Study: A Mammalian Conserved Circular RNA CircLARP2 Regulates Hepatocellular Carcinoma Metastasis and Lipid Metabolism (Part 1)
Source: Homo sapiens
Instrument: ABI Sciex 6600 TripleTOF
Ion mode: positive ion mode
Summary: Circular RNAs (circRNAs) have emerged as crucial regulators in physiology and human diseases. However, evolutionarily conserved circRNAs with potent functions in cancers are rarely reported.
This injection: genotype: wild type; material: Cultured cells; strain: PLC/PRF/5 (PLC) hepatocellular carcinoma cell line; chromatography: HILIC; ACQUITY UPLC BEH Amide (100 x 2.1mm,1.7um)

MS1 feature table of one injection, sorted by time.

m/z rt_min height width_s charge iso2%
389.112 2.54 3.6e3 5 - -
160.042 2.56 9.4e3 8 1 6
529.353 2.56 4.7e3 4 1 -
373.061 2.56 3.5e3 7 1 -
346.330 2.56 3.4e3 5 - -
560.309 2.56 2.1e3 13 1 -
357.087 2.57 1.3e4 6 1 6
335.105 2.57 9.1e3 8 1 -
176.070 2.57 8.0e3 7 1 -
174.184 2.58 9.4e3 3 - -
678.467 2.60 3.1e3 4 - -
676.451 2.61 5.5e3 5 1 -
698.432 2.61 2.0e3 5 - -
362.324 2.62 5.6e3 3 1 -
497.340 2.62 3.7e3 16 1 -
231.083 2.62 2.0e3 10 - -
650.439 2.63 1.4e4 5 1 9
518.319 2.63 5.4e3 9 1 -
113.033 2.63 5.3e3 8 - -
672.417 2.63 5.1e3 4 1 17
304.282 2.63 3.8e3 3 - -
275.141 2.65 2.5e3 13 1 -
494.322 2.66 4.8e3 8 - -
445.286 2.66 2.2e3 7 - -
516.304 2.66 1.9e3 8 1 -
189.073 2.67 9.9e3 5 - -
369.144 2.67 2.1e3 8 - -
348.166 2.67 2.0e3 12 - -
258.094 2.68 9.5e3 6 1 -
290.269 2.68 5.2e3 3 1 -
274.067 2.68 1.9e3 7 - -
272.129 2.70 3.1e3 16 - -
371.320 2.70 2.3e3 4 - -
145.075 2.71 5.1e3 16 - -
467.307 2.71 2.3e3 6 - -
550.350 2.72 8.7e3 3 1 -
572.329 2.72 2.7e3 4 1 -
341.294 2.72 2.5e3 4 - -
725.554 2.74 8.0e3 15 1 19
102.126 2.74 7.3e3 3 - -
